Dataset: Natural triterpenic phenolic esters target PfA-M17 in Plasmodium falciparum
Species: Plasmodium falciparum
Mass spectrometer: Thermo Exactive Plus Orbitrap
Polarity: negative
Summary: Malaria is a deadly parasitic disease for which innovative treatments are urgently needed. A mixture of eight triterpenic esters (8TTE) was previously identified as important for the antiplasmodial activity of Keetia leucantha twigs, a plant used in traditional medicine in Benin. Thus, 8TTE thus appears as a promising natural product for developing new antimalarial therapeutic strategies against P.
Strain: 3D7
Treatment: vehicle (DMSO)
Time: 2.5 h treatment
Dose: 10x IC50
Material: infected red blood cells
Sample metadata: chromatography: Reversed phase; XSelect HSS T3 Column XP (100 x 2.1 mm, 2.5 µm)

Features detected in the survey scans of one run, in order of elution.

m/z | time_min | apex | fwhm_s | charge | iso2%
365.280 | 21.18 | 1.6e6 | 6 | 1 | -
425.302 | 21.19 | 4.8e6 | 5 | 1 | 5
445.320 | 21.20 | 8.3e5 | 8 | - | -
369.275 | 21.21 | 2.6e6 | 6 | 1 | -
429.296 | 21.21 | 1.8e6 | 6 | 1 | -
485.359 | 21.21 | 9.8e5 | 12 | 1 | -
468.380 | 21.21 | 7.9e5 | 8 | 1 | -
405.252 | 21.21 | 5.1e5 | 6 | - | -
311.222 | 21.23 | 6.2e5 | 5 | 1 | -
488.406 | 21.23 | 5.8e5 | 7 | - | -
443.385 | 21.24 | 1.4e6 | 6 | 1 | -
332.225 | 21.24 | 7.5e5 | 5 | - | -
464.362 | 21.24 | 6.6e5 | 7 | 1 | 22
430.280 | 21.25 | 2.0e6 | 6 | 1 | -
428.337 | 21.25 | 6.6e5 | 5 | 1 | -
376.262 | 21.26 | 2.9e6 | 5 | 1 | 32
568.505 | 21.26 | 1.0e6 | 12 | 1 | -
340.285 | 21.26 | 5.3e5 | 5 | - | -
515.373 | 21.27 | 9.0e5 | 23 | - | -
399.359 | 21.28 | 1.1e6 | 6 | 1 | -
443.304 | 21.28 | 1.1e6 | 5 | 1 | 27
411.359 | 21.28 | 7.6e5 | 11 | 1 | -
632.172 | 21.29 | 4.6e6 | 9 | 1 | 7
646.187 | 21.29 | 3.5e6 | 8 | 1 | 8
393.312 | 21.29 | 8.5e5 | 8 | 1 | -
377.280 | 21.29 | 7.9e5 | 7 | 1 | -
672.187 | 21.29 | 5.8e5 | 11 | 1 | -
470.432 | 21.29 | 5.2e5 | 6 | 1 | -
465.333 | 21.30 | 3.9e6 | 5 | 1 | -
486.390 | 21.30 | 1.9e6 | 26 | 1 | -
337.205 | 21.30 | 8.0e5 | 5 | - | -
395.364 | 21.31 | 5.1e5 | 11 | 1 | -
442.365 | 21.31 | 5.1e5 | 7 | 1 | -
368.280 | 21.32 | 7.3e5 | 13 | - | -
470.359 | 21.32 | 7.0e5 | 7 | 1 | -
492.405 | 21.33 | 1.2e6 | 8 | 1 | -
319.227 | 21.34 | 2.9e6 | 9 | 1 | -
399.286 | 21.34 | 1.7e6 | 6 | 1 | -
431.312 | 21.36 | 1.5e6 | 6 | 1 | 77
407.268 | 21.36 | 5.6e5 | 6 | - | -
427.317 | 21.37 | 1.5e6 | 12 | 1 | -
428.348 | 21.37 | 1.2e6 | 5 | 1 | -
404.305 | 21.37 | 1.1e6 | 5 | - | -
426.305 | 21.37 | 6.1e5 | 5 | - | -
339.199 | 21.37 | 5.7e5 | 7 | 1 | -
475.391 | 21.38 | 4.1e6 | 7 | 1 | 4
334.240 | 21.38 | 1.3e6 | 7 | 1 | -
474.395 | 21.38 | 1.0e6 | 7 | - | -
519.398 | 21.38 | 7.8e5 | 7 | 1 | -
290.176 | 21.38 | 5.9e5 | 5 | - | -
447.335 | 21.38 | 5.4e5 | 10 | 1 | 27
471.379 | 21.39 | 2.3e6 | 7 | 1 | -
526.458 | 21.39 | 1.5e6 | 21 | 1 | -
373.262 | 21.39 | 6.3e5 | 6 | - | -
439.353 | 21.39 | 5.8e5 | 6 | 1 | -
442.317 | 21.39 | 5.0e5 | 6 | 1 | -
397.307 | 21.40 | 5.3e6 | 8 | 1 | 3
407.328 | 21.40 | 2.4e6 | 6 | 1 | -
423.322 | 21.42 | 3.2e6 | 6 | 1 | -
441.333 | 21.42 | 1.5e6 | 6 | 1 | -
522.283 | 21.42 | 1.2e6 | 5 | 1 | -
412.318 | 21.42 | 9.1e5 | 5 | 1 | -
769.677 | 21.43 | 2.8e6 | 5 | 1 | 13
495.343 | 21.43 | 1.3e6 | 6 | 1 | -
401.338 | 21.43 | 8.0e5 | 6 | 1 | -
628.526 | 21.43 | 7.7e5 | 5 | 1 | -
432.384 | 21.43 | 7.0e5 | 10 | 1 | -
297.243 | 21.44 | 5.5e5 | 6 | - | -
401.301 | 21.45 | 3.2e6 | 9 | 1 | -
443.348 | 21.45 | 3.0e6 | 6 | 1 | -
582.448 | 21.45 | 2.5e6 | 6 | 1 | 6
418.291 | 21.45 | 1.0e6 | 6 | - | -
445.327 | 21.45 | 7.0e5 | 7 | 1 | -
473.322 | 21.46 | 1.0e6 | 6 | 1 | -
438.358 | 21.49 | 7.5e5 | 7 | 1 | -
386.291 | 21.51 | 9.6e5 | 7 | 1 | -
783.693 | 21.52 | 1.6e6 | 5 | 1 | 14
346.259 | 21.52 | 1.2e6 | 8 | 1 | 9
481.364 | 21.52 | 7.9e5 | 12 | 1 | -
469.437 | 21.53 | 2.4e6 | 7 | 1 | 5
459.335 | 21.55 | 7.1e5 | 5 | 1 | 30
452.385 | 21.55 | 5.0e5 | 7 | 1 | -
383.291 | 21.56 | 7.7e5 | 7 | 1 | -
365.280 | 21.56 | 7.1e5 | 8 | 1 | -
254.249 | 21.57 | 3.5e6 | 6 | 1 | -
488.411 | 21.57 | 3.2e6 | 6 | - | -
272.223 | 21.57 | 2.9e6 | 5 | 1 | -
533.414 | 21.57 | 2.3e6 | 7 | 1 | 5
855.786 | 21.57 | 2.1e6 | 5 | 1 | 17
532.418 | 21.57 | 1.2e6 | 7 | - | -
503.423 | 21.57 | 7.5e5 | 5 | 1 | -
509.393 | 21.58 | 5.1e5 | 6 | - | -
359.291 | 21.59 | 3.1e6 | 11 | - | -
299.270 | 21.60 | 1.0e6 | 11 | 1 | -
411.323 | 21.61 | 4.2e6 | 6 | 1 | 3
457.401 | 21.61 | 1.2e6 | 6 | 1 | -
522.283 | 21.61 | 1.1e6 | 6 | 1 | -
360.294 | 21.61 | 6.3e5 | 11 | - | -
373.270 | 21.62 | 1.0e6 | 5 | 1 | 12
338.270 | 21.63 | 1.0e6 | 6 | 1 | -
266.212 | 21.63 | 5.2e5 | 7 | 1 | -
317.250 | 21.65 | 1.9e6 | 8 | 1 | -
337.286 | 21.65 | 1.7e6 | 12 | 1 | -
455.385 | 21.65 | 1.7e6 | 10 | 1 | -
286.238 | 21.65 | 1.1e6 | 6 | 1 | -
861.548 | 21.65 | 6.4e5 | 81 | - | -
379.296 | 21.65 | 6.1e5 | 6 | 1 | -
455.421 | 21.66 | 1.4e6 | 5 | 1 | -
459.307 | 21.66 | 6.3e5 | 5 | 1 | -
340.249 | 21.67 | 6.1e5 | 6 | 1 | -
475.392 | 21.68 | 3.6e6 | 6 | 1 | 4
519.398 | 21.68 | 9.4e5 | 6 | 1 | -
474.396 | 21.68 | 9.0e5 | 5 | - | -
417.325 | 21.68 | 6.6e5 | 7 | 1 | 29
441.369 | 21.69 | 1.3e6 | 7 | 1 | -
435.322 | 21.69 | 7.3e5 | 6 | 1 | -
428.312 | 21.70 | 3.1e6 | 6 | 1 | 3
459.336 | 21.70 | 6.2e5 | 6 | 1 | 32
346.240 | 21.71 | 1.7e6 | 5 | 1 | -
526.458 | 21.71 | 1.2e6 | 7 | 1 | -
469.401 | 21.71 | 7.5e5 | 6 | 1 | -
415.354 | 21.72 | 1.6e6 | 6 | 1 | -
438.358 | 21.74 | 1.2e6 | 7 | 1 | -
272.223 | 21.75 | 1.2e6 | 5 | 1 | -
385.343 | 21.77 | 2.0e6 | 5 | 1 | -
528.474 | 21.77 | 6.7e5 | 7 | 1 | -
365.280 | 21.78 | 5.7e5 | 6 | 1 | -
354.265 | 21.78 | 5.7e5 | 10 | 1 | -
485.359 | 21.79 | 1.8e6 | 6 | 1 | 5
425.302 | 21.79 | 7.2e5 | 6 | 1 | -
500.278 | 21.79 | 5.4e5 | 5 | 1 | -
385.307 | 21.81 | 1.0e6 | 6 | 1 | -
382.296 | 21.81 | 7.1e5 | 6 | 1 | -
432.384 | 21.81 | 6.7e5 | 9 | 1 | -
484.375 | 21.82 | 8.6e5 | 7 | 1 | -
455.349 | 21.82 | 7.4e5 | 7 | 1 | -
521.395 | 21.83 | 1.1e6 | 6 | 1 | -
406.343 | 21.87 | 8.2e5 | 9 | 1 | -
457.401 | 21.88 | 2.2e6 | 7 | 1 | 4
421.307 | 21.89 | 5.2e5 | 7 | 1 | -
334.238 | 21.91 | 1.2e6 | 6 | 1 | -
415.353 | 21.92 | 2.2e6 | 6 | 1 | -
482.396 | 21.92 | 5.0e5 | 7 | 1 | -
503.423 | 21.94 | 7.4e5 | 5 | 1 | -
498.354 | 21.94 | 5.3e5 | 7 | 1 | -
254.248 | 21.95 | 4.2e6 | 6 | 1 | -
488.411 | 21.95 | 3.3e6 | 6 | - | -
855.786 | 21.95 | 2.2e6 | 5 | 1 | 16
532.418 | 21.95 | 1.1e6 | 6 | - | -
654.540 | 21.95 | 5.0e5 | 9 | 1 | -
765.682 | 21.96 | 9.2e5 | 5 | 1 | 11
533.414 | 21.97 | 2.4e6 | 6 | 1 | 5
783.693 | 21.97 | 1.3e6 | 4 | 1 | 12
387.322 | 21.97 | 5.4e5 | 6 | - | -
391.273 | 21.98 | 3.9e6 | 5 | 1 | 31
760.512 | 21.98 | 9.4e5 | 48 | 1 | 11
337.286 | 21.98 | 6.3e5 | 6 | 1 | -
443.348 | 21.98 | 6.1e5 | 6 | 1 | -
761.580 | 21.99 | 5.6e5 | 48 | 1 | -
429.332 | 22.00 | 5.8e5 | 7 | 1 | -
449.338 | 22.01 | 1.6e6 | 6 | 1 | -
492.405 | 22.01 | 1.2e6 | 7 | 1 | -
489.277 | 22.01 | 5.0e5 | 6 | 1 | -
370.260 | 22.02 | 6.4e5 | 5 | 1 | -
497.396 | 22.05 | 6.8e5 | 7 | 1 | -
429.369 | 22.05 | 5.7e5 | 9 | 1 | -
466.365 | 22.06 | 7.3e5 | 6 | 1 | -
395.291 | 22.06 | 5.5e5 | 8 | 1 | -
483.380 | 22.13 | 9.0e5 | 11 | 1 | -
317.212 | 22.14 | 8.7e5 | 28 | - | -
526.458 | 22.15 | 1.3e6 | 7 | 1 | 7
568.505 | 22.16 | 6.1e5 | 22 | - | -
387.323 | 22.17 | 8.3e5 | 13 | - | -
469.437 | 22.20 | 5.4e5 | 5 | 1 | -
411.359 | 22.21 | 3.8e6 | 8 | 1 | 3
447.336 | 22.22 | 1.5e6 | 8 | 1 | 26
599.320 | 22.22 | 1.2e6 | 6 | 1 | 6
377.294 | 22.30 | 1.0e6 | 7 | 1 | 31
326.270 | 22.31 | 2.1e6 | 6 | 1 | -
524.299 | 22.31 | 7.4e5 | 7 | 1 | -
511.304 | 22.32 | 1.5e6 | 6 | 1 | -
448.307 | 22.33 | 2.0e6 | 5 | 1 | 4
354.265 | 22.33 | 1.0e6 | 6 | 1 | -
492.406 | 22.34 | 5.2e5 | 11 | 1 | -
445.320 | 22.41 | 1.0e6 | 6 | 1 | 29
469.365 | 22.42 | 2.3e6 | 6 | 1 | 5
386.291 | 22.42 | 5.3e5 | 8 | 1 | -
469.400 | 22.44 | 2.3e6 | 6 | 1 | 4
466.365 | 22.45 | 6.1e5 | 6 | 1 | -
